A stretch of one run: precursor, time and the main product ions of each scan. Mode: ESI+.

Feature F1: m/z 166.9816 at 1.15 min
79.059, 58
80.945, 57
84.960, 1000
102.971, 241
103.055, 72
120.081, 174
124.088, 102
136.043, 58
156.975, 127
161.010, 67

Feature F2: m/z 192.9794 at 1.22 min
81.948, 90
84.959, 208
107.049, 553
107.965, 98
116.984, 96
118.952, 89
123.983, 98
135.045, 1000
173.932, 98
178.970, 143

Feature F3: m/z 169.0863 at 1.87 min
84.959, 1000
86.973, 55
94.065, 57
102.969, 128
116.962, 61
117.933, 41
123.035, 68
136.955, 49
138.961, 47
154.070, 55

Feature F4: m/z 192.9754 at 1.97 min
107.048, 105
110.059, 112
116.961, 179
118.939, 105
135.043, 1000
135.078, 112
145.938, 117
146.973, 231
173.070, 147
185.027, 112

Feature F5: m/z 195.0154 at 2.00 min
107.050, 902
113.964, 160
124.109, 135
131.002, 182
135.042, 1000
136.046, 253
137.072, 147
138.948, 192
156.970, 106
179.061, 120

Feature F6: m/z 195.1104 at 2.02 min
98.064, 95
107.047, 341
112.967, 86
118.942, 71
132.041, 58
135.043, 1000
152.901, 66
155.010, 80
164.983, 80
165.996, 78

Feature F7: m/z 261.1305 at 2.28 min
129.100, 78
130.998, 121
158.926, 110
162.921, 66
204.024, 83
206.869, 84
218.925, 73
223.096, 66
259.121, 105
261.130, 1000

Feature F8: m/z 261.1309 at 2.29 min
84.960, 92
131.001, 98
145.015, 77
149.012, 172
154.981, 101
196.921, 87
200.943, 78
214.929, 87
246.013, 77
261.130, 1000

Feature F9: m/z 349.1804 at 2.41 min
125.970, 173
130.998, 121
208.075, 114
227.040, 114
229.117, 121
232.924, 114
279.910, 119
286.911, 116
305.152, 140
349.181, 1000

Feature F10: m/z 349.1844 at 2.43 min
84.080, 219
120.995, 89
135.037, 98
170.996, 95
219.129, 98
220.943, 100
252.929, 119
270.967, 104
281.936, 98
349.180, 1000

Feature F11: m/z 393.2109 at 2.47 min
81.049, 59
112.990, 114
150.889, 82
166.013, 59
246.918, 61
280.979, 75
318.881, 85
342.902, 72
373.962, 68
393.210, 1000

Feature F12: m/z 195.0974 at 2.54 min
98.061, 149
103.058, 82
105.042, 78
107.047, 386
108.055, 117
134.943, 90
135.044, 1000
136.049, 149
154.075, 152
184.991, 112

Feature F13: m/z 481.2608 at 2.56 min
138.050, 113
143.118, 108
149.012, 117
248.903, 131
290.176, 115
315.159, 129
345.897, 148
362.857, 117
405.419, 110
481.261, 1000

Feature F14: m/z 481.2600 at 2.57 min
84.078, 765
140.070, 941
165.042, 868
186.968, 882
273.892, 1000
316.926, 838
341.787, 824
415.004, 765
428.137, 838
477.041, 838

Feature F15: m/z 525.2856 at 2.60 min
190.957, 81
210.111, 90
333.129, 81
338.882, 83
364.968, 88
377.924, 83
409.999, 88
434.983, 101
435.399, 101
525.288, 1000

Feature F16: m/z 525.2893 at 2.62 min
184.948, 110
250.914, 112
269.910, 105
334.152, 143
338.202, 119
359.353, 108
429.867, 119
437.365, 132
522.814, 110
525.291, 1000

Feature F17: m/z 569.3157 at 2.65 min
215.080, 105
298.064, 87
357.404, 90
358.967, 79
373.963, 89
416.819, 89
424.823, 94
425.823, 100
462.839, 111
569.314, 1000

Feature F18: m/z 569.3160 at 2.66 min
151.013, 107
168.057, 82
328.950, 84
342.897, 88
441.315, 84
442.513, 95
454.871, 86
468.955, 102
531.414, 95
569.319, 1000

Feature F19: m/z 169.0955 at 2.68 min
84.960, 1000
88.952, 222
98.957, 124
108.915, 88
109.074, 104
116.988, 71
128.965, 78
141.008, 189
151.975, 106
169.093, 71

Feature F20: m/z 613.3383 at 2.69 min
86.095, 133
179.116, 128
239.993, 144
324.898, 128
334.242, 131
342.976, 125
357.890, 128
484.314, 158
515.863, 128
613.343, 1000

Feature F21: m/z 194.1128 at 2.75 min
79.055, 65
97.993, 61
104.967, 60
107.048, 331
123.037, 53
135.043, 1000
164.117, 57
167.023, 85
169.029, 53
194.117, 256

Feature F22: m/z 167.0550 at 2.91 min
84.018, 53
84.960, 1000
86.975, 49
102.968, 82
103.054, 96
120.079, 111
129.035, 49
132.964, 55
133.015, 47
151.023, 107

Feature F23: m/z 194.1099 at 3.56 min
84.957, 254
92.903, 99
98.059, 169
106.073, 89
107.048, 795
114.958, 85
126.038, 102
135.043, 1000
171.049, 146
191.942, 87

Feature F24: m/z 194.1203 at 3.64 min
98.061, 98
100.077, 77
107.049, 365
117.033, 45
131.000, 52
132.039, 74
134.942, 68
135.044, 1000
136.045, 105
190.985, 62

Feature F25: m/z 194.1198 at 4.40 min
77.038, 127
84.956, 72
101.951, 92
107.049, 339
125.002, 94
130.064, 77
135.043, 1000
136.047, 213
154.966, 69
170.054, 62

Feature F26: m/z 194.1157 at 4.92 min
84.939, 69
90.037, 110
105.046, 74
107.048, 743
108.051, 144
133.065, 71
135.045, 1000
175.035, 78
175.947, 88
194.119, 178

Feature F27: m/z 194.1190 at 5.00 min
107.049, 449
134.956, 84
135.042, 1000
136.046, 55
152.893, 50
168.935, 75
172.131, 67
177.086, 70

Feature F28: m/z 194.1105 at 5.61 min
98.062, 70
102.923, 74
104.986, 70
105.074, 75
107.049, 962
108.056, 90
118.061, 70
122.077, 72
135.044, 1000
170.963, 108

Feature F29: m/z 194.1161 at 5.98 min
76.928, 79
90.976, 73
95.051, 112
107.048, 521
109.054, 73
109.908, 108
116.969, 104
124.101, 96
131.000, 92
135.044, 1000

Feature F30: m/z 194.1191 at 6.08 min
83.047, 75
98.976, 88
99.002, 100
105.044, 67
107.047, 1000
108.053, 161
135.043, 652
136.043, 189
150.063, 81
152.060, 81

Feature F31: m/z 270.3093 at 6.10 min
91.009, 829
135.077, 719
138.066, 750
172.966, 844
186.220, 1000
187.996, 610
206.924, 641
222.143, 938
241.083, 672
250.969, 719

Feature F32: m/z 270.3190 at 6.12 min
123.080, 1000
147.071, 457
153.145, 742
186.219, 471
188.920, 885
210.924, 600
213.131, 700
215.022, 586
222.141, 543
263.119, 686

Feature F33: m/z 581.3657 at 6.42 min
170.091, 68
174.953, 105
183.105, 90
190.922, 63
209.049, 68
302.857, 69
361.234, 92
539.177, 127
579.348, 95
581.367, 1000

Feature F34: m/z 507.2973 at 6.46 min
128.960, 67
184.074, 81
184.890, 129
195.138, 74
235.135, 82
260.120, 67
303.078, 74
412.231, 84
437.189, 72
507.293, 1000

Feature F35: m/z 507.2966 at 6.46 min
82.944, 642
145.933, 486
186.906, 422
215.098, 1000
229.028, 385
242.848, 440
261.123, 404
276.931, 449
441.017, 376
504.399, 358

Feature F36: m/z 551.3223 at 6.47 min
226.950, 141
232.915, 82
243.168, 72
252.199, 74
402.214, 96
411.163, 88
519.003, 86
520.283, 106
548.380, 188
551.322, 1000

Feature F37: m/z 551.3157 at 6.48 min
106.967, 97
205.189, 95
214.159, 104
216.927, 111
224.874, 97
242.937, 126
352.823, 107
466.992, 145
514.146, 123
551.319, 1000

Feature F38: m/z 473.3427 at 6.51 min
141.055, 98
152.116, 71
158.966, 87
184.988, 73
368.034, 78
403.276, 62
415.305, 98
447.064, 98
471.311, 98
473.343, 1000

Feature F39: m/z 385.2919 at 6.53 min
149.042, 73
169.038, 62
207.031, 155
223.040, 52
223.063, 432
225.043, 488
281.052, 97
297.099, 45
299.062, 202
385.295, 1000

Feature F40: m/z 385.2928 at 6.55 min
149.046, 90
167.055, 57
169.036, 34
207.032, 155
223.064, 224
225.042, 472
281.054, 54
283.025, 37
299.060, 192
385.292, 1000

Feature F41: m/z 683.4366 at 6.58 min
124.036, 67
158.963, 120
230.884, 82
305.055, 92
342.916, 71
368.232, 77
374.876, 74
438.954, 61
680.475, 102
683.436, 1000

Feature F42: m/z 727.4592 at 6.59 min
91.985, 94
158.959, 94
268.949, 130
281.084, 101
288.943, 110
320.859, 99
340.897, 97
506.381, 261
651.295, 123
727.459, 1000

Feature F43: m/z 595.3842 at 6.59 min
139.077, 133
148.034, 128
184.889, 180
189.044, 98
200.945, 98
252.873, 278
320.862, 165
577.510, 90
580.337, 98
595.385, 1000

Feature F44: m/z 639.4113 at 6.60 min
200.950, 80
226.948, 81
242.020, 59
257.104, 58
304.916, 61
338.841, 90
346.808, 115
352.837, 81
457.783, 76
639.412, 1000

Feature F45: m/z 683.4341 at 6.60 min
90.976, 90
209.148, 80
222.113, 100
272.954, 67
276.943, 72
296.867, 133
377.266, 104
398.812, 76
571.377, 94
683.433, 1000

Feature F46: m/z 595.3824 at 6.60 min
114.052, 65
176.972, 65
186.891, 64
226.947, 88
287.027, 72
311.296, 65
320.863, 68
338.199, 64
489.135, 64
595.382, 1000

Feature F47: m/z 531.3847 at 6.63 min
139.953, 95
174.012, 88
177.090, 121
205.124, 114
262.863, 109
329.242, 98
363.165, 136
529.324, 195
529.365, 238
531.389, 1000

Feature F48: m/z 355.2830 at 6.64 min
99.025, 84
102.039, 74
111.117, 75
115.056, 170
119.056, 111
133.068, 86
134.074, 104
147.085, 111
249.191, 74
355.281, 1000

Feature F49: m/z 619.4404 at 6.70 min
311.947, 178
331.956, 116
413.985, 124
415.968, 238
475.992, 163
477.988, 364
540.007, 950
541.011, 131
558.021, 281
619.438, 1000

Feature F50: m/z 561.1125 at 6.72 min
111.116, 246
123.042, 352
200.949, 654
216.098, 307
216.943, 330
291.133, 285
316.193, 268
357.104, 268
379.960, 246
561.111, 1000

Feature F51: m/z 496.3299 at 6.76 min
83.061, 136
90.977, 314
107.965, 90
121.028, 94
158.964, 862
184.886, 168
206.941, 101
226.951, 1000
325.210, 107
496.328, 893

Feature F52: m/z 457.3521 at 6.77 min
157.084, 76
169.041, 76
184.890, 328
206.919, 93
268.897, 76
270.015, 113
316.923, 99
437.180, 78
455.337, 185
457.348, 1000

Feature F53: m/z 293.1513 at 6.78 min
81.067, 97
90.976, 1000
123.117, 128
143.047, 73
158.963, 121
165.137, 75
183.986, 75
186.892, 108
187.070, 79
223.123, 79

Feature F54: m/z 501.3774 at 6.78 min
90.977, 440
158.964, 312
179.910, 80
184.888, 385
224.874, 78
226.953, 403
252.874, 291
399.244, 69
499.365, 128
501.378, 1000

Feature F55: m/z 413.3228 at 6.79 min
140.949, 44
155.070, 52
185.887, 62
186.886, 59
301.244, 38
309.104, 89
411.239, 68
413.326, 1000

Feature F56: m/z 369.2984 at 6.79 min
95.086, 97
112.075, 71
184.890, 68
223.066, 86
234.220, 66
252.876, 69
286.010, 89
327.236, 71
367.189, 82
369.297, 1000

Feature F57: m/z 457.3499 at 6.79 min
183.015, 56
184.890, 111
186.898, 78
202.898, 70
230.012, 81
240.234, 81
252.873, 64
292.085, 66
315.161, 63
457.351, 1000

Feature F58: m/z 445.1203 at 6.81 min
91.058, 88
147.063, 57
167.056, 74
223.043, 58
225.043, 69
227.040, 56
262.870, 72
341.029, 68
359.030, 124
443.332, 1000

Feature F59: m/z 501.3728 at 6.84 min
83.061, 112
90.976, 330
158.964, 608
160.970, 114
184.887, 410
226.953, 1000
244.228, 105
252.876, 150
455.229, 116
499.355, 196

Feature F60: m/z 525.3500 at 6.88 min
124.043, 169
181.086, 115
252.870, 211
283.257, 128
337.142, 112
340.959, 119
346.790, 153
522.596, 380
523.303, 130
525.349, 1000

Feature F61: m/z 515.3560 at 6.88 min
184.891, 171
228.231, 255
256.261, 1000
257.267, 184
283.263, 793
284.271, 221
311.289, 149
332.983, 106
513.511, 359
515.358, 617

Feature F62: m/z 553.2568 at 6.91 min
123.079, 60
226.955, 93
237.108, 78
294.925, 69
419.181, 164
550.570, 60
550.634, 507
551.442, 70
551.626, 247
553.254, 1000

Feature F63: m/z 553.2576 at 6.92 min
103.012, 94
158.968, 92
226.951, 96
352.802, 98
419.186, 96
442.243, 100
445.120, 104
550.627, 628
551.635, 295
553.259, 1000

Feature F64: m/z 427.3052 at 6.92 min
90.977, 375
113.965, 58
158.964, 240
183.062, 51
226.953, 231
290.056, 51
301.142, 103
365.223, 67
425.288, 53
427.304, 1000

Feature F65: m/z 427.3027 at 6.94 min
90.977, 1000
97.104, 85
158.963, 424
225.015, 61
226.948, 216
301.145, 89
371.151, 70
421.255, 61
425.280, 184
427.300, 813

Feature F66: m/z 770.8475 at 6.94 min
90.976, 134
132.988, 82
158.966, 230
216.928, 70
226.952, 1000
294.940, 128
362.922, 90
430.917, 79
732.980, 105
753.483, 85

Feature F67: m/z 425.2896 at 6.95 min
158.964, 382
161.020, 166
167.105, 138
218.961, 159
219.098, 148
256.137, 187
284.291, 194
357.147, 223
423.235, 145
425.291, 1000

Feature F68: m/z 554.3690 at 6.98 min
83.058, 111
158.961, 116
215.141, 111
226.947, 314
281.175, 132
311.286, 165
371.099, 109
418.954, 113
551.635, 189
554.369, 1000

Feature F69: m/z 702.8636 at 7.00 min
90.977, 121
158.962, 210
226.950, 1000
320.867, 43
362.931, 46

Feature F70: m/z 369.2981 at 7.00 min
109.028, 89
125.106, 71
230.979, 69
232.168, 71
282.155, 83
304.961, 77
312.170, 87
325.161, 69
333.274, 67
369.297, 1000

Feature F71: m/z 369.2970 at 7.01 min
184.887, 65
185.891, 62
215.086, 47
283.255, 35
293.144, 64
299.112, 65
311.148, 39
316.073, 37
349.269, 39
369.297, 1000

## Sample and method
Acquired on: maXis
Study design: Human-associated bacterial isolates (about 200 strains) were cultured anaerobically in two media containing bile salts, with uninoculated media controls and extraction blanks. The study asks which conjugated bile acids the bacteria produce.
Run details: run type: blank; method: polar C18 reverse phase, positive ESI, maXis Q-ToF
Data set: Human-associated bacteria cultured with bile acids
